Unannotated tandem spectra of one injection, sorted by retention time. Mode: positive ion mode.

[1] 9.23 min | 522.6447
'322.195': 999; '506.009': 999; '184.891': 981; '480.344': 963; '358.280': 945; '313.207': 926; '139.067': 853; '320.864': 799; '435.192': 781; '438.307': 763

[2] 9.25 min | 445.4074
'427.357': 999; '409.347': 613; '428.358': 590; '443.261': 341; '410.352': 322; '442.357': 306; '443.333': 306; '251.173': 279; '226.953': 268; '274.184': 253

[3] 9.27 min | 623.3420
'545.258': 999; '573.249': 647; '620.427': 431; '352.898': 389; '546.253': 389; '605.275': 384; '621.410': 379; '618.437': 337; '535.278': 321; '574.240': 321

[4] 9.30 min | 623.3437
'545.250': 999; '573.250': 701; '605.275': 455; '546.254': 447; '606.280': 284; '422.246': 268; '444.221': 254; '535.270': 254; '574.253': 236; '542.263': 214

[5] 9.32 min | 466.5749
'463.776': 999; '464.284': 773; '322.195': 515; '430.918': 427; '449.219': 419; '347.117': 411; '227.951': 346; '463.296': 338; '259.944': 330; '443.078': 330

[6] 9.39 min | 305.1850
'303.132': 999; '263.237': 721; '250.245': 607; '219.991': 595; '169.103': 569; '197.895': 569; '166.079': 556; '303.097': 556; '279.322': 544; '115.037': 531

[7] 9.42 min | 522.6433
'411.863': 999; '520.576': 897; '456.307': 769; '320.860': 743; '173.151': 666; '343.940': 666; '489.441': 653; '236.233': 602; '457.290': 602; '518.444': 589

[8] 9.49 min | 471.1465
'172.114': 999; '469.290': 885; '129.983': 370; '286.042': 334; '469.386': 286; '233.093': 264; '399.160': 251; '116.054': 233; '172.147': 233; '223.249': 229

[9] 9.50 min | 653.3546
'536.271': 999; '579.261': 687; '226.955': 584; '492.214': 574; '552.277': 563; '553.271': 558; '422.248': 497; '465.230': 497; '563.267': 456; '620.405': 456

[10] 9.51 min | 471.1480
'172.115': 999; '469.292': 624; '116.052': 584; '128.142': 289; '468.537': 242; '286.035': 193; '288.033': 164; '383.158': 138; '268.024': 131; '327.302': 124

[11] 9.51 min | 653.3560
'465.220': 999; '620.414': 939; '535.268': 906; '503.241': 899; '552.268': 839; '579.258': 746; '504.243': 692; '421.237': 666; '492.224': 666; '537.240': 653

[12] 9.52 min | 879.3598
'471.105': 999; '473.101': 707; '472.109': 278; '172.112': 154; '474.105': 138; '475.096': 130; '116.052': 55; '431.161': 54; '268.026': 50; '173.117': 38

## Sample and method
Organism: Cyanobacteria
Instrument: maXis
Preparation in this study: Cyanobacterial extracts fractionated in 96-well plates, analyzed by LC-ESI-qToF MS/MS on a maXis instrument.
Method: LC-ESI-qToF MS/MS, maXis
Title: Cyanobacteria
Repository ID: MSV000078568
